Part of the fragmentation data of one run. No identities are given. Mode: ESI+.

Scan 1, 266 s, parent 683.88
225.15 / 2; 238.64 / 3; 245.45 / 2; 284.58 / 2; 294.62 / 2; 298.34 / 2; 307.54 / 2; 321.92 / 2; 342.17 / 2; 354.81 / 15; 358.42 / 66; 364.84 / 6; 372.20 / 3; 381.43 / 34; 414.86 / 4; 428.72 / 100; 440.95 / 4; 444.87 / 2; 488.85 / 4; 543.18 / 2; 615.26 / 5; 683.62 / 2

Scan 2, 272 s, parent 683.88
222.83 / 3; 238.37 / 2; 240.79 / 1; 267.19 / 3; 284.50 / 4; 294.63 / 3; 298.91 / 4; 307.73 / 4; 311.32 / 3; 325.05 / 7; 342.31 / 2; 354.84 / 13; 357.59 / 5; 358.42 / 64; 365.35 / 3; 381.45 / 24; 398.98 / 1; 428.02 / 2; 428.75 / 100; 440.92 / 2; 444.76 / 1; 488.57 / 1

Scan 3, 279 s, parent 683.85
237.74 / 2; 260.43 / 3; 268.66 / 4; 284.13 / 3; 291.61 / 1; 292.99 / 1; 307.27 / 2; 309.16 / 2; 342.11 / 5; 354.82 / 20; 357.88 / 3; 358.61 / 62; 365.24 / 3; 381.48 / 17; 398.92 / 2; 412.66 / 1; 428.72 / 100; 444.54 / 3; 446.42 / 3; 488.63 / 1; 650.42 / 3; 661.97 / 1

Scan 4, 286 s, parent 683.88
284.70 / 6; 321.69 / 3; 339.33 / 2; 340.83 / 3; 341.81 / 2; 354.81 / 20; 357.52 / 9; 358.53 / 46; 360.11 / 3; 364.96 / 7; 367.59 / 2; 379.66 / 3; 380.76 / 4; 381.48 / 36; 418.28 / 4; 428.16 / 8; 428.78 / 100; 446.92 / 2; 488.51 / 5; 496.61 / 2; 579.07 / 2; 581.66 / 2

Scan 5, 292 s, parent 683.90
224.92 / 4; 238.43 / 3; 249.19 / 2; 268.66 / 2; 284.68 / 4; 294.38 / 2; 298.49 / 3; 322.02 / 2; 324.77 / 3; 342.22 / 6; 354.86 / 15; 357.38 / 4; 358.43 / 47; 364.96 / 2; 370.95 / 2; 381.40 / 27; 382.24 / 2; 418.46 / 2; 419.61 / 3; 427.78 / 2; 428.81 / 100; 633.30 / 2

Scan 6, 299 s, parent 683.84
224.71 / 3; 268.95 / 1; 284.69 / 6; 290.87 / 3; 298.61 / 2; 307.68 / 2; 325.21 / 6; 341.41 / 2; 342.30 / 1; 354.87 / 14; 356.16 / 3; 357.60 / 7; 358.47 / 73; 364.98 / 4; 372.21 / 2; 381.42 / 46; 383.20 / 1; 418.37 / 1; 428.72 / 100; 492.51 / 2

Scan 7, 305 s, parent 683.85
224.94 / 2; 266.95 / 2; 268.90 / 1; 284.48 / 3; 307.62 / 5; 341.11 / 2; 341.98 / 5; 342.62 / 1; 354.79 / 7; 357.82 / 3; 358.58 / 59; 365.27 / 3; 381.38 / 17; 382.52 / 2; 397.03 / 2; 397.76 / 2; 398.79 / 2; 428.78 / 100; 429.59 / 3; 475.01 / 1

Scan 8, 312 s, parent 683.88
224.69 / 8; 238.52 / 8; 266.43 / 1; 284.60 / 3; 321.66 / 2; 324.99 / 6; 341.88 / 6; 342.64 / 1; 354.63 / 7; 358.51 / 52; 364.80 / 5; 372.65 / 2; 380.43 / 1; 381.42 / 55; 382.06 / 3; 382.68 / 2; 428.82 / 100; 434.96 / 4; 444.80 / 5; 547.66 / 3; 654.82 / 2

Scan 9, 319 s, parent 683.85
226.91 / 2; 247.75 / 2; 281.02 / 1; 284.61 / 3; 291.85 / 3; 298.32 / 9; 301.56 / 3; 307.48 / 3; 321.36 / 5; 342.33 / 5; 354.87 / 11; 358.41 / 48; 364.64 / 3; 365.36 / 1; 371.74 / 3; 380.68 / 6; 381.44 / 26; 418.39 / 6; 428.81 / 100; 488.71 / 2; 548.32 / 3; 581.76 / 2

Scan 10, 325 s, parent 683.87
260.94 / 2; 268.91 / 2; 284.61 / 3; 307.54 / 2; 321.25 / 7; 324.71 / 7; 340.64 / 5; 342.75 / 2; 354.68 / 9; 358.02 / 15; 358.63 / 35; 365.11 / 3; 368.23 / 1; 370.83 / 3; 372.54 / 2; 375.72 / 5; 381.43 / 31; 382.28 / 2; 428.79 / 100; 441.06 / 2; 444.60 / 2; 474.58 / 2

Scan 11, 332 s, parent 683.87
220.99 / 3; 268.35 / 3; 284.77 / 2; 294.92 / 2; 298.41 / 2; 307.74 / 5; 324.94 / 5; 342.12 / 6; 342.87 / 2; 350.97 / 1; 354.72 / 15; 357.05 / 3; 358.52 / 39; 365.17 / 2; 367.72 / 4; 370.72 / 2; 380.16 / 3; 381.41 / 33; 428.76 / 100; 446.00 / 2; 488.80 / 1

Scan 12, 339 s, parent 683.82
224.86 / 2; 226.54 / 1; 238.10 / 1; 263.30 / 3; 266.55 / 3; 268.79 / 1; 284.56 / 4; 298.60 / 2; 305.45 / 2; 307.73 / 3; 322.55 / 4; 325.28 / 3; 344.37 / 4; 354.89 / 14; 358.53 / 80; 365.41 / 2; 378.73 / 1; 381.42 / 34; 428.71 / 100; 446.11 / 1; 488.70 / 1; 678.50 / 4

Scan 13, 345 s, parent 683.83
237.41 / 3; 247.55 / 5; 261.01 / 4; 268.72 / 6; 284.48 / 7; 294.65 / 2; 298.83 / 1; 307.47 / 2; 325.10 / 6; 342.46 / 7; 354.80 / 18; 358.38 / 76; 365.40 / 2; 380.62 / 2; 381.46 / 29; 393.31 / 2; 400.82 / 1; 428.15 / 8; 428.76 / 100; 441.42 / 5; 444.62 / 6; 562.71 / 8

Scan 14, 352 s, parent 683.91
224.37 / 2; 241.22 / 1; 247.85 / 2; 284.56 / 4; 294.71 / 2; 298.56 / 4; 307.61 / 3; 324.89 / 3; 334.23 / 3; 340.66 / 1; 342.30 / 6; 351.25 / 2; 353.95 / 4; 354.80 / 13; 358.46 / 55; 365.28 / 7; 380.64 / 2; 381.44 / 31; 382.54 / 4; 428.75 / 100; 593.27 / 2

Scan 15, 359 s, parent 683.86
234.67 / 2; 268.90 / 5; 282.86 / 3; 289.94 / 2; 295.64 / 2; 298.96 / 2; 309.13 / 2; 321.75 / 4; 324.98 / 3; 342.33 / 3; 354.60 / 10; 357.58 / 3; 358.50 / 53; 365.23 / 9; 380.92 / 16; 381.63 / 22; 397.85 / 3; 414.89 / 2; 428.75 / 100; 444.64 / 4; 603.50 / 2; 665.27 / 3

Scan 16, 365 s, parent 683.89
225.00 / 5; 231.70 / 2; 238.44 / 2; 266.77 / 1; 268.70 / 5; 284.61 / 3; 298.65 / 4; 340.27 / 1; 342.04 / 1; 354.75 / 9; 357.75 / 11; 358.47 / 48; 362.56 / 1; 365.50 / 3; 368.57 / 4; 381.52 / 34; 406.27 / 3; 428.78 / 100; 440.87 / 3; 444.54 / 3; 445.16 / 1; 488.81 / 4

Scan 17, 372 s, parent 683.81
224.83 / 2; 247.68 / 2; 263.64 / 3; 266.68 / 3; 297.77 / 2; 298.59 / 3; 305.97 / 3; 307.51 / 3; 323.33 / 9; 324.95 / 2; 342.27 / 13; 354.84 / 15; 355.47 / 3; 357.80 / 8; 358.46 / 47; 369.74 / 3; 372.37 / 3; 379.75 / 2; 381.40 / 44; 428.77 / 100; 436.05 / 5; 444.75 / 3

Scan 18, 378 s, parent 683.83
238.07 / 1; 268.67 / 1; 284.50 / 8; 291.83 / 1; 305.77 / 3; 321.67 / 3; 325.31 / 3; 342.35 / 1; 352.38 / 1; 354.77 / 16; 356.50 / 3; 357.52 / 5; 358.46 / 57; 365.29 / 7; 379.64 / 3; 381.43 / 31; 383.30 / 2; 418.45 / 1; 428.03 / 3; 428.78 / 100; 441.28 / 3; 444.77 / 2

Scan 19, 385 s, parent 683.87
206.82 / 5; 238.63 / 2; 268.95 / 4; 284.58 / 4; 289.59 / 3; 324.78 / 3; 342.17 / 7; 354.77 / 10; 356.82 / 2; 358.41 / 54; 365.21 / 6; 380.54 / 5; 381.43 / 39; 382.72 / 1; 428.78 / 100; 440.79 / 3; 441.64 / 2; 444.20 / 3; 446.42 / 12; 569.09 / 3; 649.85 / 3; 666.30 / 8

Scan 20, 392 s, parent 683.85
238.20 / 8; 266.85 / 2; 268.97 / 1; 270.85 / 1; 284.59 / 3; 294.39 / 1; 307.57 / 5; 324.88 / 6; 342.09 / 4; 354.80 / 27; 357.20 / 8; 358.52 / 79; 365.08 / 3; 370.87 / 4; 380.75 / 7; 381.45 / 33; 428.80 / 100; 442.65 / 2; 446.18 / 4; 545.72 / 2; 562.88 / 3; 666.08 / 2

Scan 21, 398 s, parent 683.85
224.90 / 3; 261.43 / 1; 284.71 / 4; 294.71 / 1; 302.56 / 2; 321.48 / 2; 324.49 / 3; 325.12 / 5; 342.19 / 7; 354.77 / 14; 358.46 / 51; 364.96 / 6; 380.44 / 2; 381.52 / 27; 418.34 / 1; 428.76 / 100; 446.72 / 2; 458.85 / 5; 488.99 / 1; 655.22 / 4

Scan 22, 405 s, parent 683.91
224.60 / 1; 226.21 / 3; 238.16 / 3; 240.84 / 1; 294.86 / 2; 298.45 / 7; 325.41 / 2; 342.24 / 1; 354.77 / 13; 357.53 / 4; 358.46 / 51; 363.81 / 1; 365.22 / 7; 380.75 / 2; 381.50 / 33; 395.50 / 3; 399.17 / 2; 415.13 / 4; 428.75 / 100; 446.31 / 12; 488.59 / 3; 565.17 / 4

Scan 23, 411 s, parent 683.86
238.56 / 1; 268.86 / 2; 282.88 / 1; 284.66 / 1; 291.69 / 3; 293.91 / 1; 307.65 / 2; 321.76 / 2; 325.21 / 2; 354.85 / 14; 357.39 / 1; 358.38 / 44; 364.75 / 4; 370.57 / 1; 379.34 / 3; 381.33 / 28; 428.78 / 100; 441.02 / 1; 444.61 / 2

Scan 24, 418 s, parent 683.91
224.44 / 3; 238.36 / 2; 249.68 / 2; 261.38 / 2; 268.87 / 3; 282.34 / 4; 284.70 / 2; 288.66 / 2; 307.50 / 5; 325.10 / 3; 342.47 / 8; 354.86 / 28; 358.49 / 66; 365.48 / 5; 380.46 / 2; 381.43 / 32; 418.22 / 3; 428.08 / 5; 428.77 / 100; 441.53 / 5; 492.55 / 2; 650.90 / 2

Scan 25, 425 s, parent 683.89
226.45 / 3; 237.13 / 2; 238.10 / 3; 261.46 / 6; 282.61 / 4; 297.85 / 3; 298.81 / 7; 307.57 / 3; 321.54 / 4; 325.06 / 13; 325.71 / 4; 341.55 / 5; 342.21 / 13; 354.70 / 6; 357.20 / 8; 358.37 / 77; 365.60 / 7; 371.35 / 2; 381.27 / 22; 408.71 / 3; 428.75 / 100; 488.70 / 3

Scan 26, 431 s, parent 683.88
238.63 / 2; 266.73 / 3; 268.92 / 2; 284.77 / 2; 294.76 / 1; 307.65 / 4; 309.47 / 1; 322.18 / 4; 325.11 / 3; 342.81 / 2; 354.80 / 16; 358.50 / 47; 361.49 / 2; 381.51 / 35; 382.36 / 3; 418.62 / 1; 428.13 / 3; 428.78 / 100; 444.80 / 1; 488.71 / 2; 615.57 / 1; 666.36 / 1

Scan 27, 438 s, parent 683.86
238.55 / 1; 247.82 / 1; 284.72 / 4; 307.80 / 3; 308.66 / 2; 325.02 / 5; 342.10 / 5; 342.83 / 1; 354.85 / 13; 357.50 / 6; 358.50 / 39; 364.86 / 3; 365.57 / 1; 372.62 / 2; 380.97 / 4; 381.57 / 19; 428.74 / 100; 444.71 / 3; 446.51 / 1; 637.15 / 1; 645.64 / 1

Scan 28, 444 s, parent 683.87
237.49 / 2; 238.78 / 4; 284.66 / 4; 291.51 / 5; 307.57 / 4; 321.60 / 7; 324.95 / 1; 342.14 / 4; 354.79 / 17; 358.46 / 58; 365.40 / 8; 372.63 / 4; 380.10 / 2; 381.48 / 53; 399.17 / 6; 418.39 / 1; 428.75 / 100; 440.84 / 2; 445.04 / 2; 454.23 / 4

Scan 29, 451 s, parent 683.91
236.71 / 1; 249.71 / 2; 268.64 / 2; 284.79 / 6; 294.83 / 10; 307.84 / 2; 319.57 / 9; 321.59 / 2; 325.09 / 3; 342.35 / 4; 354.85 / 5; 356.61 / 3; 358.52 / 73; 364.10 / 1; 364.77 / 2; 365.49 / 2; 371.00 / 2; 375.85 / 1; 381.53 / 45; 382.43 / 4; 428.76 / 100; 446.52 / 2

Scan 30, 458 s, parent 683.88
238.49 / 2; 282.55 / 1; 284.77 / 3; 291.92 / 2; 298.63 / 3; 321.22 / 2; 324.55 / 2; 325.28 / 3; 342.12 / 2; 353.61 / 3; 354.86 / 15; 357.05 / 2; 358.37 / 52; 364.98 / 1; 365.63 / 2; 381.40 / 36; 382.37 / 2; 395.26 / 2; 428.77 / 100; 445.58 / 2; 488.38 / 1; 488.99 / 2

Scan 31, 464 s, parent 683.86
238.65 / 2; 247.21 / 2; 268.73 / 3; 284.69 / 1; 298.35 / 3; 307.96 / 1; 309.48 / 2; 324.80 / 3; 342.51 / 4; 353.79 / 1; 354.80 / 17; 358.55 / 61; 364.64 / 3; 380.82 / 4; 381.47 / 19; 382.68 / 2; 428.80 / 100; 431.16 / 2; 444.50 / 3; 474.86 / 1; 488.63 / 1

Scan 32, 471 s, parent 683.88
225.05 / 2; 238.49 / 3; 266.65 / 1; 268.88 / 2; 284.78 / 3; 298.65 / 2; 307.80 / 5; 324.61 / 2; 325.26 / 1; 342.42 / 4; 354.86 / 6; 358.44 / 61; 365.53 / 6; 380.51 / 4; 381.45 / 25; 390.35 / 1; 399.23 / 3; 418.32 / 1; 428.06 / 4; 428.80 / 100; 586.63 / 2; 650.71 / 1

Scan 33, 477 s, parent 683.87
238.52 / 3; 268.92 / 4; 281.69 / 2; 284.66 / 2; 291.71 / 1; 294.82 / 2; 298.43 / 3; 321.45 / 3; 324.94 / 5; 325.59 / 2; 342.04 / 3; 342.67 / 2; 353.76 / 6; 354.87 / 14; 356.27 / 5; 357.80 / 4; 358.52 / 67; 365.55 / 1; 381.35 / 24; 399.73 / 2; 428.75 / 100; 489.03 / 1

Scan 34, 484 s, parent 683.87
224.74 / 2; 238.20 / 3; 261.17 / 6; 282.52 / 2; 284.74 / 3; 291.86 / 2; 298.51 / 4; 307.35 / 3; 321.78 / 2; 325.19 / 5; 342.46 / 5; 354.79 / 8; 358.41 / 35; 365.17 / 6; 380.79 / 3; 381.44 / 26; 391.61 / 3; 413.08 / 2; 428.74 / 100; 444.55 / 2; 446.52 / 3; 562.73 / 2

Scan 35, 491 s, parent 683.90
224.76 / 4; 238.69 / 3; 268.85 / 5; 270.84 / 1; 284.69 / 4; 308.89 / 4; 325.07 / 8; 340.77 / 1; 342.11 / 2; 344.62 / 2; 354.91 / 12; 357.73 / 2; 358.52 / 56; 365.17 / 3; 380.88 / 10; 381.58 / 21; 418.41 / 2; 428.04 / 2; 428.78 / 100; 444.62 / 2; 488.83 / 2; 654.82 / 1

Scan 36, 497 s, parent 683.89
224.88 / 4; 266.67 / 1; 268.77 / 4; 292.51 / 1; 294.70 / 4; 298.57 / 3; 312.13 / 1; 321.63 / 3; 322.30 / 2; 325.03 / 3; 340.73 / 1; 342.05 / 14; 342.78 / 3; 354.91 / 16; 358.46 / 80; 365.55 / 2; 367.57 / 14; 381.33 / 41; 395.33 / 3; 399.13 / 4; 428.76 / 100; 488.42 / 3

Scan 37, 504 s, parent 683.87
224.80 / 3; 261.71 / 3; 268.66 / 2; 284.92 / 2; 298.58 / 3; 305.64 / 2; 309.55 / 2; 321.58 / 2; 325.16 / 10; 342.47 / 4; 348.60 / 2; 354.66 / 18; 357.64 / 3; 358.46 / 70; 365.35 / 6; 381.38 / 23; 393.08 / 2; 428.73 / 100; 444.11 / 3; 444.84 / 2; 446.61 / 2; 639.13 / 6

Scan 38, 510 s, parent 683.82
207.27 / 1; 224.76 / 2; 266.77 / 2; 268.89 / 1; 281.41 / 3; 284.79 / 4; 291.80 / 6; 294.59 / 2; 298.50 / 1; 321.84 / 2; 325.17 / 6; 342.30 / 5; 354.74 / 7; 356.91 / 1; 358.45 / 49; 365.35 / 4; 372.13 / 2; 380.53 / 2; 381.38 / 32; 428.22 / 12; 428.83 / 100; 444.64 / 3

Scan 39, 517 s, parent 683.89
268.92 / 3; 282.47 / 4; 284.51 / 7; 294.78 / 2; 297.97 / 1; 307.51 / 5; 321.58 / 1; 324.66 / 2; 342.38 / 12; 354.80 / 16; 357.90 / 10; 358.52 / 66; 363.15 / 3; 371.71 / 2; 379.82 / 15; 381.37 / 35; 382.80 / 1; 428.75 / 100; 488.97 / 2; 616.42 / 2; 665.38 / 3; 666.50 / 2

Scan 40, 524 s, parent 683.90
220.58 / 2; 224.98 / 2; 238.39 / 3; 268.94 / 5; 284.62 / 2; 298.14 / 3; 307.50 / 2; 321.29 / 1; 325.11 / 7; 338.42 / 2; 341.14 / 4; 342.20 / 8; 344.39 / 3; 354.82 / 14; 358.42 / 42; 365.31 / 6; 381.45 / 46; 388.97 / 5; 428.78 / 100; 441.00 / 2; 492.30 / 2; 562.42 / 2

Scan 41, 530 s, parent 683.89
222.71 / 3; 224.76 / 2; 268.98 / 2; 282.62 / 2; 284.69 / 5; 294.60 / 2; 298.22 / 2; 311.34 / 2; 312.56 / 3; 342.81 / 2; 354.81 / 12; 358.49 / 65; 364.84 / 5; 380.70 / 2; 381.47 / 42; 385.86 / 1; 395.53 / 2; 399.95 / 1; 418.68 / 5; 428.73 / 100; 488.73 / 2; 666.19 / 2

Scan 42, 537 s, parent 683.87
247.79 / 2; 261.35 / 2; 266.95 / 2; 268.60 / 3; 298.70 / 4; 307.41 / 8; 321.78 / 7; 325.35 / 2; 340.41 / 2; 342.58 / 5; 354.78 / 11; 356.43 / 3; 357.21 / 3; 358.53 / 68; 365.50 / 2; 381.32 / 45; 400.89 / 2; 428.17 / 6; 428.77 / 100; 444.62 / 2; 446.72 / 3; 488.40 / 2

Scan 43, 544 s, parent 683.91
224.68 / 3; 238.84 / 7; 284.58 / 3; 291.59 / 2; 298.76 / 2; 307.47 / 3; 309.13 / 3; 312.76 / 2; 321.12 / 2; 325.05 / 8; 336.27 / 1; 342.36 / 8; 354.84 / 13; 357.88 / 5; 358.50 / 34; 365.06 / 4; 370.66 / 4; 381.41 / 35; 418.82 / 3; 428.71 / 100; 444.66 / 2; 566.34 / 3

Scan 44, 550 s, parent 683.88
224.81 / 2; 241.03 / 3; 284.47 / 2; 298.40 / 1; 307.70 / 2; 325.23 / 2; 335.55 / 1; 342.13 / 3; 354.74 / 9; 356.90 / 2; 358.51 / 48; 365.41 / 3; 370.70 / 1; 372.53 / 1; 381.44 / 29; 428.78 / 100; 445.00 / 3; 445.65 / 2; 446.42 / 2; 488.90 / 2; 638.93 / 1; 647.64 / 2

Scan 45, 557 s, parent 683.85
224.83 / 4; 282.53 / 1; 284.70 / 2; 298.60 / 2; 307.72 / 1; 324.95 / 3; 342.18 / 8; 354.79 / 15; 356.49 / 1; 358.47 / 54; 379.89 / 1; 381.54 / 27; 397.04 / 2; 428.79 / 100; 488.73 / 2; 639.41 / 2

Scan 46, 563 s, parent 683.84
224.51 / 2; 238.57 / 3; 268.80 / 2; 282.92 / 1; 284.67 / 2; 298.73 / 2; 324.86 / 2; 342.30 / 3; 354.78 / 19; 358.46 / 46; 365.37 / 3; 370.64 / 1; 381.40 / 30; 398.90 / 3; 427.96 / 1; 428.77 / 100; 488.65 / 2

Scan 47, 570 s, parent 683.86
238.48 / 1; 268.70 / 1; 281.77 / 2; 284.77 / 3; 291.88 / 1; 298.75 / 4; 307.86 / 2; 325.01 / 2; 342.04 / 1; 342.70 / 2; 354.81 / 11; 357.38 / 6; 358.38 / 54; 365.52 / 3; 366.40 / 1; 381.38 / 27; 382.51 / 1; 418.05 / 1; 427.90 / 1; 428.77 / 100; 624.81 / 1

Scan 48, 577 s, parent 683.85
238.56 / 2; 268.80 / 4; 284.69 / 3; 298.07 / 2; 309.05 / 4; 321.58 / 4; 325.19 / 6; 342.25 / 4; 354.17 / 2; 354.88 / 11; 357.63 / 3; 358.52 / 41; 365.36 / 3; 372.36 / 2; 380.59 / 3; 381.53 / 32; 428.79 / 100; 444.74 / 2; 446.32 / 4; 488.69 / 4; 560.16 / 4; 650.56 / 2

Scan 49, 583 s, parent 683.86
224.80 / 1; 261.50 / 2; 284.75 / 4; 294.50 / 2; 307.39 / 1; 325.19 / 4; 342.14 / 9; 354.80 / 8; 358.45 / 44; 361.56 / 2; 365.33 / 5; 380.41 / 1; 381.44 / 22; 396.74 / 1; 398.76 / 4; 400.90 / 3; 428.77 / 100; 444.90 / 1; 446.31 / 3; 580.88 / 3; 652.43 / 1

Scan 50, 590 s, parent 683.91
238.35 / 4; 268.67 / 2; 284.70 / 5; 291.80 / 2; 297.39 / 2; 307.60 / 3; 308.97 / 2; 324.85 / 2; 342.30 / 2; 354.81 / 12; 357.83 / 7; 358.52 / 47; 364.52 / 1; 365.38 / 2; 380.71 / 4; 381.49 / 24; 382.57 / 2; 428.04 / 1; 428.76 / 100; 441.70 / 1; 532.97 / 1

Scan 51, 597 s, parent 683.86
225.00 / 1; 237.78 / 1; 238.73 / 2; 261.30 / 1; 268.89 / 3; 281.14 / 1; 284.71 / 3; 292.11 / 1; 294.52 / 3; 307.44 / 2; 325.07 / 7; 342.02 / 3; 354.75 / 21; 357.88 / 13; 358.56 / 45; 365.30 / 3; 368.82 / 2; 370.79 / 1; 381.42 / 42; 382.65 / 2; 428.72 / 100; 444.78 / 3

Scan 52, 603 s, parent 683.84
221.04 / 1; 238.49 / 6; 247.72 / 2; 269.10 / 2; 284.71 / 2; 294.71 / 4; 298.58 / 3; 325.16 / 3; 342.35 / 6; 354.80 / 16; 358.43 / 53; 365.18 / 1; 370.70 / 4; 378.42 / 2; 381.32 / 25; 394.55 / 1; 428.80 / 100; 615.31 / 2

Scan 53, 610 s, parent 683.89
225.41 / 2; 238.62 / 4; 268.77 / 3; 298.53 / 4; 309.20 / 3; 342.20 / 4; 344.61 / 3; 354.81 / 14; 357.82 / 3; 358.52 / 66; 364.85 / 1; 365.59 / 1; 372.33 / 1; 380.03 / 3; 381.39 / 46; 398.97 / 6; 415.03 / 1; 428.77 / 100; 432.96 / 2; 488.72 / 2; 664.87 / 1

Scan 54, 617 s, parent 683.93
238.71 / 2; 266.90 / 2; 268.86 / 5; 284.33 / 3; 291.84 / 3; 298.54 / 3; 307.74 / 6; 312.49 / 3; 325.28 / 2; 342.53 / 5; 354.82 / 12; 358.47 / 73; 365.31 / 9; 379.70 / 4; 380.34 / 4; 381.46 / 43; 382.95 / 3; 418.21 / 3; 428.70 / 100; 446.81 / 2; 488.82 / 5; 678.24 / 8

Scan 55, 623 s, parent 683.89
224.80 / 3; 238.49 / 5; 266.36 / 3; 268.79 / 5; 284.73 / 8; 298.54 / 3; 307.80 / 3; 325.13 / 5; 342.40 / 11; 354.85 / 17; 356.85 / 3; 358.45 / 63; 365.30 / 7; 370.70 / 5; 380.37 / 3; 381.36 / 39; 414.76 / 3; 428.13 / 10; 428.75 / 100; 444.75 / 4; 488.67 / 4; 547.67 / 3

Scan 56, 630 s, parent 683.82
238.49 / 4; 240.77 / 2; 267.11 / 2; 268.73 / 2; 289.98 / 1; 307.68 / 3; 325.20 / 6; 342.22 / 4; 344.41 / 3; 354.73 / 13; 358.44 / 54; 364.64 / 2; 365.45 / 5; 381.47 / 32; 382.26 / 2; 384.95 / 2; 385.96 / 3; 399.32 / 4; 418.46 / 2; 428.77 / 100; 441.44 / 1; 444.53 / 1

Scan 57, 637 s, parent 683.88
224.95 / 1; 284.64 / 3; 294.89 / 2; 298.19 / 4; 301.08 / 3; 307.78 / 6; 321.33 / 1; 325.04 / 2; 342.26 / 5; 354.75 / 7; 356.82 / 2; 357.83 / 3; 358.57 / 46; 365.00 / 3; 365.65 / 2; 372.09 / 3; 381.41 / 37; 396.23 / 2; 398.70 / 4; 428.75 / 100; 488.78 / 4; 638.06 / 3

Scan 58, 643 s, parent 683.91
224.06 / 2; 238.44 / 7; 266.90 / 2; 284.64 / 7; 298.74 / 2; 305.57 / 2; 309.08 / 3; 324.20 / 2; 325.05 / 2; 342.49 / 2; 354.77 / 13; 357.82 / 2; 358.46 / 50; 365.03 / 10; 379.63 / 3; 381.30 / 44; 382.62 / 4; 384.20 / 2; 398.24 / 2; 428.72 / 100; 444.75 / 3; 543.62 / 2

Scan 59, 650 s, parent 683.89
261.40 / 1; 266.79 / 1; 268.99 / 3; 284.60 / 4; 298.41 / 3; 307.78 / 5; 308.84 / 1; 325.35 / 3; 341.51 / 2; 342.47 / 7; 354.74 / 12; 358.39 / 44; 365.31 / 3; 372.57 / 1; 378.48 / 1; 381.34 / 26; 428.78 / 100; 445.07 / 1; 488.86 / 4; 521.60 / 2; 650.77 / 2

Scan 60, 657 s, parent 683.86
176.23 / 3; 224.76 / 6; 241.45 / 2; 268.92 / 4; 282.48 / 4; 284.62 / 6; 298.34 / 3; 307.75 / 10; 309.49 / 1; 342.52 / 5; 354.63 / 13; 357.37 / 4; 358.47 / 68; 365.33 / 10; 372.27 / 3; 381.33 / 27; 382.73 / 2; 414.87 / 3; 418.58 / 2; 428.72 / 100; 444.89 / 4; 488.85 / 5

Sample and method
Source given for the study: six distinct collections of cyanobacteria
Acquired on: LCQ Classic
Preparation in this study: Cyanobacterial extracts fractionated into nine fractions by polarity; LC-MS/MS on an LCQ Classic.
Sample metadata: fraction: E
Project: Molecular networking as a dereplication strategy-Figure 3
Accession: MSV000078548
